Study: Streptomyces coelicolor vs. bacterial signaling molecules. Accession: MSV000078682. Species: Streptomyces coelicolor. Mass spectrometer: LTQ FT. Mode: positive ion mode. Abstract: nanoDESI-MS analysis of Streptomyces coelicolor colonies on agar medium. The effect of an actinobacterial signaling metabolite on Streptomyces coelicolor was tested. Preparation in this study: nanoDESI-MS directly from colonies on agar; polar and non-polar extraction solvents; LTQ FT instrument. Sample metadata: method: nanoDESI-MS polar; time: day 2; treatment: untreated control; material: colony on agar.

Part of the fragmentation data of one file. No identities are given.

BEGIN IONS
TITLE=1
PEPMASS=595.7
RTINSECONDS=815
552.2 11
513.4 42
496.6 74
495.9 45
495.2 34
480.0 15
432.2 5
424.4 6
423.1 13
413.4 5
409.4 30
395.4 100
296.2 9
213.3 7
END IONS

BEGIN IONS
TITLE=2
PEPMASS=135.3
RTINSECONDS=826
132.7 12
125.9 5
125.4 17
124.7 5
123.8 49
123.1 11
118.9 100
117.8 6
117.0 6
116.0 10
114.8 7
108.1 5
106.9 29
90.8 15
88.9 9
88.0 18
86.9 15
86.0 41
END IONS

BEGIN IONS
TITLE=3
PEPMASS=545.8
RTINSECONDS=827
536.1 6
530.2 9
529.2 9
528.2 44
527.2 57
526.2 31
502.1 7
501.1 6
485.0 7
484.0 7
428.3 12
427.2 64
426.3 26
425.2 13
417.0 6
414.1 9
402.3 6
401.2 44
399.0 25
398.1 7
397.1 8
385.3 22
376.0 6
366.1 36
365.0 42
361.1 12
346.2 10
345.2 76
320.3 17
319.2 100
303.2 24
301.2 6
228.0 9
227.1 87
201.0 47
183.2 6
END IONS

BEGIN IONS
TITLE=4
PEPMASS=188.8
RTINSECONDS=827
176.4 15
172.0 18
170.9 100
169.9 30
167.5 18
157.9 6
146.0 30
143.9 21
142.9 11
141.9 7
130.0 26
129.0 18
123.9 29
85.9 6
59.9 12
END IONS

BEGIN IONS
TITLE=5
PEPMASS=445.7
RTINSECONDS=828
436.7 10
429.2 23
428.2 54
427.1 100
426.2 42
419.1 10
415.9 12
409.1 6
404.8 7
402.4 13
401.1 5
400.3 14
395.7 7
387.2 6
385.9 7
385.1 11
382.0 5
379.1 6
373.2 7
359.3 5
357.9 6
355.0 10
349.2 9
348.4 12
347.4 5
340.2 4
331.2 8
330.2 7
329.1 7
325.2 5
316.7 5
316.1 9
299.2 7
275.1 12
269.3 7
211.5 5
END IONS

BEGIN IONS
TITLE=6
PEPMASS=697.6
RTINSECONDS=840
681.4 8
680.2 31
679.2 42
678.3 43
661.1 5
659.8 5
654.4 9
653.3 42
652.2 100
651.1 11
638.1 8
637.1 8
623.5 6
599.2 4
596.6 5
583.0 4
576.3 5
568.0 6
567.1 6
552.2 5
551.2 7
550.1 15
549.1 4
440.1 9
END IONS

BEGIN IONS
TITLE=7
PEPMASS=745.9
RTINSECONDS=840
627.3 18
626.4 100
625.3 17
545.4 12
544.4 62
543.4 20
519.3 7
427.2 11
426.3 56
425.3 40
403.3 6
402.1 34
401.2 33
320.1 51
319.2 71
END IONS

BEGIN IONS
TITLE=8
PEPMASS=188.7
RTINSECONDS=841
179.0 7
176.3 14
172.0 16
171.0 100
169.9 64
167.5 22
157.9 10
146.9 6
145.9 46
143.9 30
142.9 12
141.9 9
130.0 28
129.0 17
123.9 46
116.9 5
86.0 9
59.9 11
END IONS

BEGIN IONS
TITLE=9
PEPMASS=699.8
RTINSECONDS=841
683.4 5
682.3 8
681.4 18
680.3 11
656.3 4
655.3 9
595.3 5
582.3 23
581.3 87
580.3 7
519.1 5
515.4 10
500.4 12
499.3 57
401.2 33
397.3 8
386.2 16
385.2 71
382.2 20
381.3 100
367.3 8
360.3 7
320.3 8
319.2 66
304.2 9
303.2 69
267.1 9
201.0 18
END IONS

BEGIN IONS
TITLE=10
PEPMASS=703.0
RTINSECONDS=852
683.4 5
597.3 13
584.3 27
583.3 90
520.4 13
519.3 39
515.5 4
502.4 17
501.4 64
402.2 12
401.2 55
397.2 11
384.2 20
383.2 84
320.2 16
319.3 100
305.2 12
201.1 24
END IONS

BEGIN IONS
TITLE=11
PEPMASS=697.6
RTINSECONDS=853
681.4 5
680.4 17
679.3 35
678.3 29
654.3 7
653.2 19
652.3 100
651.5 9
597.2 6
596.3 4
587.0 5
568.2 6
551.0 7
550.1 12
549.1 5
440.1 5
END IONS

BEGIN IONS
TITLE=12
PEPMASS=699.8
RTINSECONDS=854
683.4 4
682.3 13
681.4 22
680.3 14
657.3 8
655.2 7
654.3 7
597.4 4
595.3 5
582.4 25
581.3 91
580.4 4
552.2 5
515.4 18
500.4 14
499.3 56
402.4 4
401.2 30
397.2 10
386.4 13
385.3 83
382.2 20
381.2 100
367.4 7
361.3 6
360.4 9
320.3 10
319.2 58
304.3 12
303.2 83
285.2 4
267.1 14
201.0 21
END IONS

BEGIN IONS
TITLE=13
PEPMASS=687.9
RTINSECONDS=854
670.4 9
669.3 9
668.4 8
583.3 6
570.3 21
569.3 82
568.4 7
505.3 6
488.4 15
487.4 68
402.3 10
401.2 70
383.3 8
370.2 17
369.2 85
320.3 12
319.2 100
305.2 6
283.1 4
201.1 38
END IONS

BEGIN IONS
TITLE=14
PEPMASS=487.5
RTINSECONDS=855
370.2 14
369.2 100
288.2 7
287.2 64
201.0 34
165.1 5
END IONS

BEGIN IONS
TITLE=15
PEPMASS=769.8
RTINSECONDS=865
752.4 29
751.4 100
750.5 30
734.4 5
733.4 18
669.4 9
668.4 36
667.4 9
652.4 11
651.4 42
650.4 81
622.4 7
569.3 20
568.4 73
554.3 12
551.2 4
537.3 7
469.2 7
468.3 6
455.3 4
454.2 13
END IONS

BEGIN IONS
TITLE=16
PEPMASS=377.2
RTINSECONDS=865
368.0 9
367.2 6
360.1 20
359.1 40
358.1 20
333.0 5
318.1 5
317.2 5
316.1 4
286.6 8
276.8 5
262.0 19
260.9 45
249.0 8
248.0 7
245.9 9
245.0 7
231.0 10
229.9 100
196.9 4
151.0 5
132.0 5
END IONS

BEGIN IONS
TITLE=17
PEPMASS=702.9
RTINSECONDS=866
684.5 4
683.5 8
597.2 11
584.3 29
583.3 100
520.3 15
519.3 59
515.3 4
502.3 17
501.4 70
402.2 11
401.2 59
397.3 9
384.2 21
383.2 88
320.2 15
319.2 96
305.2 11
201.0 26
END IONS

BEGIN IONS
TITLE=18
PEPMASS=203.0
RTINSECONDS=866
193.6 5
186.0 15
184.9 100
175.0 8
173.8 5
166.9 5
158.0 8
156.1 6
144.1 6
142.9 54
129.8 6
125.0 6
112.9 13
99.9 5
END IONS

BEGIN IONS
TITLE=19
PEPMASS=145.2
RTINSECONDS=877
128.0 100
126.9 9
126.0 22
102.1 20
100.9 9
97.9 81
96.9 18
86.0 7
83.8 20
57.9 6
END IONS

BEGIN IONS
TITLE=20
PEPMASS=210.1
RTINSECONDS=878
193.1 6
192.0 67
191.0 10
183.1 6
182.0 12
181.0 100
166.9 5
166.0 34
165.0 6
163.9 18
152.9 7
150.9 4
135.9 10
124.9 14
109.9 6
83.8 9
END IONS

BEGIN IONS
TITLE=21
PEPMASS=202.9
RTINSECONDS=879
194.4 21
193.7 8
185.9 10
185.1 100
175.2 15
172.2 5
160.2 7
158.0 11
143.9 6
142.8 64
132.9 6
125.1 9
113.0 5
111.7 6
73.9 14
END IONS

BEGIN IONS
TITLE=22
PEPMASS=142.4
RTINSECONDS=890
123.9 6
100.9 21
96.9 100
96.0 9
74.9 16
73.9 8
END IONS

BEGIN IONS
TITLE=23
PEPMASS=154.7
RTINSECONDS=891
145.9 5
145.4 15
142.9 12
137.9 100
136.9 15
135.9 44
133.9 5
133.0 5
126.9 9
125.9 9
112.0 5
109.8 11
95.0 12
83.9 5
END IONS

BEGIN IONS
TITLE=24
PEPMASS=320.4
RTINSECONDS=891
312.3 8
310.2 5
304.1 10
303.1 83
302.1 64
301.1 100
295.7 5
295.2 20
292.0 7
290.8 6
290.0 4
289.1 6
284.3 5
277.2 4
276.1 8
275.0 15
274.0 13
273.1 9
270.2 5
262.1 5
261.0 27
260.0 6
259.0 5
258.2 6
246.0 6
230.1 9
229.2 5
220.2 5
205.1 7
204.0 53
202.1 7
201.0 74
191.0 10
158.9 6
140.0 13
119.1 5
END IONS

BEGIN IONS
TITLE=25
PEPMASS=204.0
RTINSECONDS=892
187.0 19
186.0 100
177.9 6
175.9 20
174.0 7
168.1 37
162.1 22
160.1 6
159.1 27
158.1 9
150.2 6
141.1 7
140.1 19
135.0 4
125.9 9
117.1 4
116.0 87
99.0 41
END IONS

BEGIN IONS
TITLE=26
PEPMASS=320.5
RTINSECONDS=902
312.0 9
311.0 8
310.0 6
304.2 11
303.0 100
302.0 73
301.0 100
295.1 11
292.1 11
289.2 6
277.0 9
276.0 9
275.0 21
274.1 10
270.1 6
261.0 31
260.0 11
257.1 4
230.8 8
230.0 13
229.1 4
209.1 7
205.1 6
204.1 45
202.2 12
201.0 69
191.0 9
188.1 4
158.9 7
156.1 4
118.8 7
END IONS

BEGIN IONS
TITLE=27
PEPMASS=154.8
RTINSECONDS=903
145.2 7
143.5 6
142.3 5
137.9 100
136.9 14
135.9 43
133.1 9
127.1 8
125.9 8
111.8 6
109.8 8
94.9 5
END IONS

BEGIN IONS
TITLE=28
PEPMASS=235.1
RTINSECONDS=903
218.0 6
217.1 18
208.1 7
207.0 64
191.1 6
190.0 19
167.0 7
165.9 100
163.0 6
162.0 57
137.9 11
118.0 10
109.9 47
69.9 7
END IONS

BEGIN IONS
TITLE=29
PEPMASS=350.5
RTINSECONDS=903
341.1 5
333.1 13
332.1 35
331.3 5
319.3 6
314.0 5
306.2 8
303.1 4
290.0 100
272.0 4
259.8 19
254.0 8
253.1 4
235.1 4
230.0 15
203.1 6
169.9 48
END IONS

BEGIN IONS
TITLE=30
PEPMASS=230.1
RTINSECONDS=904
213.1 7
212.0 100
211.2 9
205.8 12
168.1 20
143.0 5
130.7 6
121.1 22
106.7 8
69.8 9
END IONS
